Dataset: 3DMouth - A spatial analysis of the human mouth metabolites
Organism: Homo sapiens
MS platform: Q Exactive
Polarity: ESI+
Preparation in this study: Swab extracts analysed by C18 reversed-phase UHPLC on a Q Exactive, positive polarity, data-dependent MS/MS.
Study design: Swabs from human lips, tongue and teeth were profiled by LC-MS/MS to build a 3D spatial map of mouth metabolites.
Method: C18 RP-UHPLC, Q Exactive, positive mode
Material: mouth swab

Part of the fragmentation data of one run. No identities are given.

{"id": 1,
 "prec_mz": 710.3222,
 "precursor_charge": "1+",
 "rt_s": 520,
 "ms2": [[374.0807, 53], [373.0802, 141], [357.0679, 130], [356.0703, 398], [355.0697, 1000], [310.2817, 85], [309.2784, 358], [303.0199, 79], [287.0073, 45], [286.0097, 125], [285.0094, 511], [268.9778, 72], [147.1015, 145], [133.0859, 56], [103.0757, 577], [91.0579, 477], [89.0602, 94]]}

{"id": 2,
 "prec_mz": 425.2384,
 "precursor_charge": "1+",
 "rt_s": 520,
 "ms2": [[225.0431, 46], [207.0865, 132], [181.0710, 221], [169.0349, 40], [167.0554, 92], [163.0604, 66], [147.1015, 157], [104.0790, 43], [103.0758, 1000]]}

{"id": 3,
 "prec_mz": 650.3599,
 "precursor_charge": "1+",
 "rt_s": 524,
 "ms2": [[356.0707, 44], [309.2784, 91], [255.0894, 44], [237.0791, 90], [226.0432, 44], [225.0427, 208], [207.0864, 52], [147.1015, 257], [147.0472, 47], [133.0860, 47], [104.0790, 58], [103.0757, 1000], [91.0579, 110], [89.0602, 78]]}

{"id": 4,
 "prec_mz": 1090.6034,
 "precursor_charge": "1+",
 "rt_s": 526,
 "ms2": [[300.0629, 49], [299.0616, 177], [237.0787, 40], [225.0423, 43], [167.0557, 45], [147.1015, 246], [147.0470, 48], [104.0791, 49], [103.0758, 1000], [89.0602, 53]]}

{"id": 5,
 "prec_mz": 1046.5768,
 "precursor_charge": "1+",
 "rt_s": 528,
 "ms2": [[299.0613, 123], [237.0792, 50], [181.0709, 46], [147.1015, 250], [147.0471, 47], [104.0790, 48], [103.0757, 1000]]}

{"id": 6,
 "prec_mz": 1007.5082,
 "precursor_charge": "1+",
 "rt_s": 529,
 "ms2": [[1007.5064, 1000], [299.0613, 13], [147.1015, 61], [147.0470, 21], [133.0859, 14], [104.0789, 18], [103.0757, 282], [95.0164, 20], [89.0601, 27]]}

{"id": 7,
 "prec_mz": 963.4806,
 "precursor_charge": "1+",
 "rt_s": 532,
 "ms2": [[963.4799, 1000], [225.0428, 13], [147.1016, 57], [147.0471, 17], [133.0862, 13], [104.0791, 20], [103.0757, 252], [95.0163, 14], [89.0602, 23]]}

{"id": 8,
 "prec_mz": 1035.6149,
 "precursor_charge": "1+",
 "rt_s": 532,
 "ms2": [[1035.6119, 1000], [950.5193, 14], [949.4999, 23], [858.4803, 56], [857.4746, 91], [684.4363, 35], [683.4353, 94], [666.4434, 14], [665.4240, 34], [507.2583, 15], [406.1855, 21], [348.1799, 42], [271.1553, 18], [155.0717, 15], [147.1013, 79], [147.0487, 17], [133.0877, 18], [104.0790, 24], [103.0757, 336], [95.0173, 22], [89.0602, 38], [87.0453, 16]]}

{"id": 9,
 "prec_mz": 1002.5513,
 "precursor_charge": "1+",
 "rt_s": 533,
 "ms2": [[299.0614, 148], [147.1015, 224], [147.0472, 46], [104.0790, 48], [103.0757, 1000], [89.0602, 46]]}

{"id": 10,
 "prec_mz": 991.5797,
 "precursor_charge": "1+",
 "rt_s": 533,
 "ms2": [[991.5856, 1000], [905.4760, 27], [814.4522, 58], [813.4510, 99], [640.4117, 37], [639.4079, 90], [621.3976, 34], [406.1851, 20], [348.1809, 48], [147.1014, 104], [147.0470, 25], [133.0858, 20], [104.0790, 34], [103.0757, 447], [95.0164, 28], [89.0602, 41], [87.0446, 19]]}

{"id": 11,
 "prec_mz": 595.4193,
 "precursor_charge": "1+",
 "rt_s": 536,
 "ms2": [[595.4187, 175], [316.1809, 168], [315.1776, 1000], [103.0757, 68]]}

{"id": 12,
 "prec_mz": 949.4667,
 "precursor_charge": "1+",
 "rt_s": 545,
 "ms2": [[949.4655, 1000], [668.3914, 13], [667.3878, 43], [147.1015, 64], [147.0473, 24], [133.0861, 22], [104.0790, 17], [103.0757, 297], [95.0163, 18], [89.0602, 35], [87.0448, 13]]}

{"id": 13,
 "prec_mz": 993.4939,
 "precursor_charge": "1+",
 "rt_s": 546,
 "ms2": [[993.4908, 1000], [225.0425, 24], [147.1015, 106], [147.0472, 37], [133.0860, 38], [104.0791, 32], [103.0757, 554], [95.0164, 36], [89.0602, 61], [87.0447, 23]]}

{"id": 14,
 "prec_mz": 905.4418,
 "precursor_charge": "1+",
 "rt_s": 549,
 "ms2": [[905.4394, 1000], [623.3597, 23], [225.0426, 9], [147.1015, 41], [147.0472, 14], [133.0859, 13], [104.0790, 13], [103.0757, 196], [95.0163, 11], [89.0601, 23]]}

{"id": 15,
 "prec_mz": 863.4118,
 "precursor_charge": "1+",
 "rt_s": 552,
 "ms2": [[863.4130, 1000], [225.0429, 30], [147.1015, 122], [147.0471, 48], [133.0860, 41], [104.0790, 25], [103.0757, 559], [95.0164, 37], [89.0602, 70]]}

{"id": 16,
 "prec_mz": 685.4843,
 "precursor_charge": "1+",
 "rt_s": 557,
 "ms2": [[685.4851, 193], [404.2333, 233], [403.2301, 1000], [103.0757, 110]]}

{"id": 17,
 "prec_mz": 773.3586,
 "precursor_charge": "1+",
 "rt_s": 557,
 "ms2": [[773.3607, 1000], [492.2853, 8], [491.2820, 35], [299.0625, 8], [225.0423, 8], [147.1014, 47], [147.0471, 21], [145.0679, 8], [133.0858, 11], [104.0792, 13], [103.0757, 183], [95.0163, 16], [91.0577, 8], [89.0602, 18]]}

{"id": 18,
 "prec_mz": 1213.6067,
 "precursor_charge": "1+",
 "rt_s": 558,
 "ms2": [[1213.6052, 1000], [299.0635, 23], [147.1016, 126], [104.0791, 40], [103.0758, 528], [89.0602, 45]]}

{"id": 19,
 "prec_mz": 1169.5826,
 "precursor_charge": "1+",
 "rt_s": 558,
 "ms2": [[1169.5775, 1000], [309.2793, 52], [255.2316, 74], [147.1016, 74], [104.0801, 33], [103.0758, 312], [95.0171, 14], [89.0604, 23], [87.0452, 13]]}

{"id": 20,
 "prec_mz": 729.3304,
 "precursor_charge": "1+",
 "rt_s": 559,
 "ms2": [[729.3339, 1000], [448.2589, 11], [447.2562, 61], [225.0427, 7], [147.1016, 29], [147.0471, 13], [133.0860, 8], [104.0791, 10], [103.0757, 122], [95.0163, 10], [91.0581, 7], [89.0602, 15], [87.0446, 5]]}

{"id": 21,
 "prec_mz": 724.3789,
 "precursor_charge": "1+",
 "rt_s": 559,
 "ms2": [[311.0975, 55], [299.0614, 113], [237.0791, 80], [225.0428, 48], [207.0867, 51], [167.0554, 105], [147.1015, 236], [104.0790, 50], [103.0757, 1000]]}

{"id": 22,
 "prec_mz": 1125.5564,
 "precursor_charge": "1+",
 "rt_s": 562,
 "ms2": [[1125.5516, 1000], [309.2785, 72], [255.2315, 104], [147.1015, 75], [147.0471, 21], [133.0875, 16], [104.0790, 31], [103.0757, 348], [95.0173, 15], [89.0601, 35]]}

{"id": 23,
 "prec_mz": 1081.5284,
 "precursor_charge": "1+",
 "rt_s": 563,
 "ms2": [[1081.5250, 1000], [309.2786, 19], [255.2317, 24], [225.0427, 14], [147.1015, 73], [147.0470, 18], [133.0861, 16], [104.0791, 23], [103.0757, 306], [95.0164, 19], [89.0602, 26]]}

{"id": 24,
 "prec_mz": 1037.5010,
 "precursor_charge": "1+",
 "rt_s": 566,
 "ms2": [[1037.4988, 1000], [147.1014, 94], [147.0468, 23], [133.0858, 20], [104.0792, 27], [103.0757, 394], [95.0164, 19], [89.0602, 39], [87.0445, 17]]}

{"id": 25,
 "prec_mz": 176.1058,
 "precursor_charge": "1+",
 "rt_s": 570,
 "ms2": [[176.1057, 729], [161.0819, 96], [153.0895, 69], [149.0820, 54], [137.0820, 63], [136.0857, 122], [136.0741, 89], [135.0791, 1000], [134.0713, 521], [122.0715, 52], [120.0558, 71], [110.0715, 57], [108.0685, 95], [95.0608, 225], [94.0530, 152], [93.0452, 82], [83.0609, 43], [82.0531, 376]]}

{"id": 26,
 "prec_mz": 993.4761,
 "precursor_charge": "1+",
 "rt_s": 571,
 "ms2": [[993.4727, 1000], [299.0625, 41], [225.0428, 38], [147.1015, 197], [147.0475, 50], [133.0859, 46], [104.0791, 45], [103.0757, 907], [95.0163, 53], [89.0602, 75], [85.0765, 41]]}

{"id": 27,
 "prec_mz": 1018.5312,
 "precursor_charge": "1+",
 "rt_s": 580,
 "ms2": [[299.0615, 108], [239.0948, 170], [225.0427, 47], [191.0732, 47], [167.0554, 72], [147.1015, 258], [147.0471, 75], [133.0860, 61], [117.0913, 47], [104.0791, 50], [103.0758, 1000], [95.0163, 50], [91.0579, 67], [89.0602, 98], [87.0446, 50]]}

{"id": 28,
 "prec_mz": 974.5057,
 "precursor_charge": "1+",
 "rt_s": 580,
 "ms2": [[299.0616, 105], [239.0948, 184], [167.0554, 78], [147.1015, 250], [147.0472, 90], [133.0860, 52], [104.0791, 52], [103.0758, 1000], [95.0164, 40], [91.0579, 56], [89.0602, 89], [87.0446, 43]]}

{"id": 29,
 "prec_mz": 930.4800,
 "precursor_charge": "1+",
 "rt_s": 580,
 "ms2": [[299.0616, 98], [239.0949, 156], [225.0425, 43], [167.0554, 68], [147.1015, 243], [147.0471, 101], [133.0859, 44], [104.0791, 49], [103.0758, 1000], [95.0164, 49], [91.0579, 56], [89.0602, 79], [87.0445, 45]]}

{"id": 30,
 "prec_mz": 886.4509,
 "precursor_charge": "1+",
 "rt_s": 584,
 "ms2": [[299.0614, 97], [239.0948, 149], [237.0789, 46], [225.0427, 45], [191.0734, 42], [167.0554, 66], [147.1015, 232], [147.0472, 99], [104.0790, 44], [103.0757, 1000], [91.0579, 48], [89.0602, 61]]}
